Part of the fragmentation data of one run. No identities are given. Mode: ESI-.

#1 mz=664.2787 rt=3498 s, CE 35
474.3261 / 1%
506.2383 / 4%
507.1528 / 2%
570.3642 / 1%
572.3057 / 2%
587.4167 / 2%
588.3386 / 6%
604.3969 / 6%
614.3990 / 13%
620.3978 / 1%
631.7263 / 18%
632.3427 / 100%
646.2641 / 11%

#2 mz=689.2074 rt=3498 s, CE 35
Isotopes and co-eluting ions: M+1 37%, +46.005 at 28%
587.2822 / 99%
588.2551 / 100%
605.2378 / 5%
606.3279 / 6%

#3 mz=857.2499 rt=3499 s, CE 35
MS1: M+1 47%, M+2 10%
540.2988 / 1%
588.1871 / 1%
734.2419 / 2%
797.3577 / 1%
812.4641 / 21%
813.2758 / 100%
824.3066 / 2%
834.7407 / 2%
838.2142 / 5%
839.1889 / 3%

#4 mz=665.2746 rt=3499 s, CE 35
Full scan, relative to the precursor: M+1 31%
507.2621 / 2%
508.2966 / 3%
509.2411 / 4%
575.4482 / 3%
591.4279 / 3%
606.1461 / 3%
607.3078 / 7%
616.3398 / 3%
617.3834 / 10%
633.8157 / 11%
634.5884 / 31%
635.3748 / 100%
648.2328 / 3%
649.3069 / 10%

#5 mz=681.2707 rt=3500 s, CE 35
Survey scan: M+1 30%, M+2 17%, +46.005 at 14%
341.2835 / 18%
407.2742 / 5%
479.3487 / 7%
511.4000 / 27%
523.2087 / 46%
528.3516 / 6%
589.3366 / 25%
605.3497 / 9%
621.3125 / 100%
631.2167 / 16%
635.1882 / 5%
637.2853 / 28%
649.2669 / 39%
663.3323 / 46%

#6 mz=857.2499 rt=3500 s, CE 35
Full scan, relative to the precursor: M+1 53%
601.7104 / 2%
771.5489 / 1%
812.3027 / 9%
813.3039 / 100%
840.5549 / 2%

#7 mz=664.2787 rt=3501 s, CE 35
506.2133 / 4%
507.2138 / 2%
572.3168 / 4%
588.3971 / 9%
604.3063 / 5%
614.3753 / 12%
619.9500 / 2%
631.8119 / 16%
632.4417 / 100%
645.6730 / 2%
646.3723 / 12%

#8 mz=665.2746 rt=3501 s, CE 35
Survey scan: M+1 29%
507.3862 / 2%
508.2527 / 3%
509.2690 / 4%
575.4306 / 2%
591.5088 / 2%
606.3983 / 3%
607.2828 / 6%
616.4268 / 4%
617.3491 / 12%
633.6472 / 5%
634.4474 / 34%
635.3966 / 100%
648.4415 / 4%
649.3736 / 11%

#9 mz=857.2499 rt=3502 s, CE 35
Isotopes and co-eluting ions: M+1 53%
524.3926 / 2%
546.2574 / 2%
563.3896 / 4%
587.1972 / 8%
589.8931 / 4%
605.3391 / 4%
693.2904 / 2%
709.4073 / 2%
761.6355 / 2%
812.3251 / 8%
813.3347 / 73%
814.2969 / 100%
839.2299 / 2%
840.4471 / 3%

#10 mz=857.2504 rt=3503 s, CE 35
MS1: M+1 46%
471.1240 / 1%
641.3883 / 1%
809.8011 / 2%
812.2653 / 22%
813.2881 / 100%
821.3326 / 1%
824.4908 / 1%
834.2029 / 2%
839.3290 / 2%

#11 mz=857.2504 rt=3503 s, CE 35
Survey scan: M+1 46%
605.2878 / 1%
790.7425 / 2%
813.3023 / 100%
814.3953 / 13%

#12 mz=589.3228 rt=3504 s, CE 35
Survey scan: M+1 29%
269.2725 / 48%
270.1013 / 44%
271.0618 / 31%
317.0810 / 18%
437.0930 / 18%
465.3153 / 100%
469.0332 / 24%
529.1689 / 22%
545.3373 / 42%
546.7203 / 27%
547.3725 / 35%
548.2258 / 19%
561.2586 / 20%
571.3162 / 71%

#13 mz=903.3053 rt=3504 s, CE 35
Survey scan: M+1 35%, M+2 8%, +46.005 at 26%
325.2155 / 3%
367.2259 / 5%
397.1423 / 3%
415.3089 / 11%
427.2131 / 2%
593.2615 / 3%
623.3091 / 4%
727.4673 / 21%
739.4829 / 4%
757.4174 / 100%
769.3406 / 36%
809.4200 / 3%
858.3031 / 5%
859.4576 / 19%

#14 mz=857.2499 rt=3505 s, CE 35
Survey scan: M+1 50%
421.4542 / 2%
443.2735 / 2%
463.3918 / 1%
538.3907 / 2%
587.9579 / 2%
605.2641 / 2%
702.8561 / 3%
724.4952 / 1%
727.5872 / 2%
813.2810 / 100%
814.3518 / 93%
815.3747 / 2%
839.6395 / 8%
840.4125 / 2%

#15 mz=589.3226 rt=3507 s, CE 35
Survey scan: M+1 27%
269.1057 / 13%
271.1439 / 21%
285.1788 / 11%
315.9710 / 38%
317.0334 / 40%
437.2330 / 13%
465.2384 / 83%
469.1666 / 29%
529.5660 / 13%
545.4622 / 100%
547.2465 / 21%
561.2210 / 22%
570.7811 / 16%
571.4590 / 34%

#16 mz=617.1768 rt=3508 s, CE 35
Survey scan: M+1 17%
307.1882 / 9%
308.2008 / 7%
428.2499 / 12%
429.2167 / 6%
452.2472 / 6%
469.2806 / 7%
470.1783 / 23%
471.2355 / 45%
472.1946 / 100%
473.2715 / 41%
513.1566 / 8%
514.2012 / 15%
554.1732 / 10%
573.3854 / 5%

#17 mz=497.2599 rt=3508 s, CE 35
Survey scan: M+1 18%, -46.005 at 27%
273.2033 / 1%
451.3015 / 100%
453.2324 / 2%
479.3257 / 3%

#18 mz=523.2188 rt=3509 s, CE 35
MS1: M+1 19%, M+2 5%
205.0616 / 2%
249.2158 / 2%
285.2594 / 1%
293.1921 / 23%
325.3249 / 100%
326.3072 / 3%
357.1759 / 1%
391.1663 / 2%
449.6757 / 1%
477.3455 / 2%
479.1780 / 5%
483.2183 / 1%
491.2582 / 11%
505.2112 / 6%

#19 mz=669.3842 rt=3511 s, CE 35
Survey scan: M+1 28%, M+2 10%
327.3114 / 2%
415.4046 / 1%
461.4852 / 13%
463.4183 / 2%
485.5236 / 1%
489.5800 / 4%
505.3609 / 2%
506.5482 / 10%
507.4464 / 100%
525.1469 / 3%
567.2379 / 3%
583.1246 / 1%
609.1926 / 5%
651.3925 / 3%

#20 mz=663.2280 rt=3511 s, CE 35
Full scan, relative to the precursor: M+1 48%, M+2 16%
321.1934 / 2%
507.3979 / 2%
539.2805 / 5%
569.2744 / 3%
573.1111 / 2%
587.3930 / 56%
601.2569 / 2%
613.3311 / 3%
617.3056 / 2%
619.4644 / 21%
627.7214 / 2%
630.6588 / 7%
631.2620 / 100%
645.2937 / 7%

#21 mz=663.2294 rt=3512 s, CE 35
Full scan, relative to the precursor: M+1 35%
519.4964 / 2%
539.2497 / 4%
547.3430 / 1%
569.4448 / 1%
587.2940 / 52%
591.2651 / 2%
603.2389 / 2%
613.3846 / 3%
617.0800 / 2%
619.3315 / 22%
631.2453 / 100%
631.9974 / 1%
640.9913 / 2%
645.3618 / 4%

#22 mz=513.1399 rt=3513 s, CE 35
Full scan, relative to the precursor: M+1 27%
145.1682 / 2%
163.0600 / 40%
186.9925 / 2%
205.0188 / 2%
307.1140 / 1%
325.1550 / 4%
349.1311 / 100%
367.2427 / 28%
409.3159 / 20%
426.9129 / 1%
453.2114 / 1%
469.1752 / 33%
471.3157 / 1%
495.3153 / 5%

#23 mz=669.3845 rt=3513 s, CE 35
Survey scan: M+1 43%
327.3896 / 2%
461.4117 / 13%
463.3723 / 2%
489.4548 / 3%
505.4391 / 3%
506.5831 / 8%
507.4545 / 100%
525.0162 / 4%
567.1825 / 4%
583.2342 / 1%
609.1182 / 4%
651.5453 / 2%

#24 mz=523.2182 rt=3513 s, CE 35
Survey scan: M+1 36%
215.0294 / 1%
249.1959 / 2%
253.1589 / 1%
293.1965 / 27%
325.3073 / 100%
345.3954 / 1%
391.4117 / 1%
465.2380 / 2%
477.1214 / 1%
479.2316 / 3%
480.9568 / 2%
491.2130 / 4%
495.0633 / 1%
505.4675 / 3%

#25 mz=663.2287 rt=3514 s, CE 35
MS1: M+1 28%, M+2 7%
539.1811 / 3%
545.2903 / 1%
547.2112 / 1%
587.3946 / 39%
601.2878 / 2%
613.4270 / 2%
616.9199 / 1%
618.6287 / 1%
619.3653 / 14%
631.1796 / 100%
645.0334 / 2%

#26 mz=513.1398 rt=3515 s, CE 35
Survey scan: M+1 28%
160.9124 / 1%
163.0206 / 37%
184.9878 / 1%
187.1104 / 2%
245.2931 / 1%
246.9563 / 1%
307.1308 / 4%
325.2686 / 3%
349.2217 / 100%
367.1970 / 29%
409.2977 / 16%
427.3007 / 2%
469.2184 / 32%
495.2859 / 4%

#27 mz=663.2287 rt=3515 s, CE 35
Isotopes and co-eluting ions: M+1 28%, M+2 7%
506.3060 / 2%
520.1469 / 7%
539.3940 / 1%
540.4427 / 3%
587.7529 / 9%
588.3916 / 31%
592.3284 / 2%
604.3288 / 6%
614.3787 / 2%
618.0323 / 1%
620.2502 / 8%
631.3956 / 21%
632.3582 / 100%
646.0654 / 6%

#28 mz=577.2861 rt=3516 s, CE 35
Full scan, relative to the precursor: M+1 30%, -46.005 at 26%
201.0195 / 7%
229.0735 / 6%
269.1137 / 78%
423.0893 / 6%
445.3377 / 7%
491.0953 / 7%
501.4681 / 8%
515.4102 / 10%
531.2580 / 100%
533.3558 / 27%
544.9940 / 13%
546.3338 / 11%
558.7361 / 7%
559.6596 / 27%

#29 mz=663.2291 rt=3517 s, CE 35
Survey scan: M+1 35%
520.2173 / 5%
540.2971 / 2%
546.3971 / 2%
570.4684 / 2%
572.2298 / 1%
587.4411 / 10%
588.4230 / 38%
614.4473 / 4%
620.2503 / 10%
631.4388 / 22%
632.3227 / 100%
646.3032 / 3%

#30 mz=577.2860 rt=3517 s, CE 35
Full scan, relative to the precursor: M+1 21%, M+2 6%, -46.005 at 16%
269.1931 / 62%
321.2513 / 14%
337.2376 / 16%
415.3759 / 20%
492.9986 / 24%
497.3113 / 20%
503.1771 / 21%
514.4112 / 17%
516.9257 / 17%
517.5688 / 22%
531.3591 / 100%
533.1948 / 67%
545.6950 / 21%
559.2219 / 54%

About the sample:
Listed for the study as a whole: Petroselinum crispum, blank sample
Acquired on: LTQ-FT (Thermo Fisher Scientific)
This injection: treatment: cultivation shelf grown, 15N labeled; tissue: shoot; organism: Petroselinum crispum
Title: LC-MS analysis of parsley
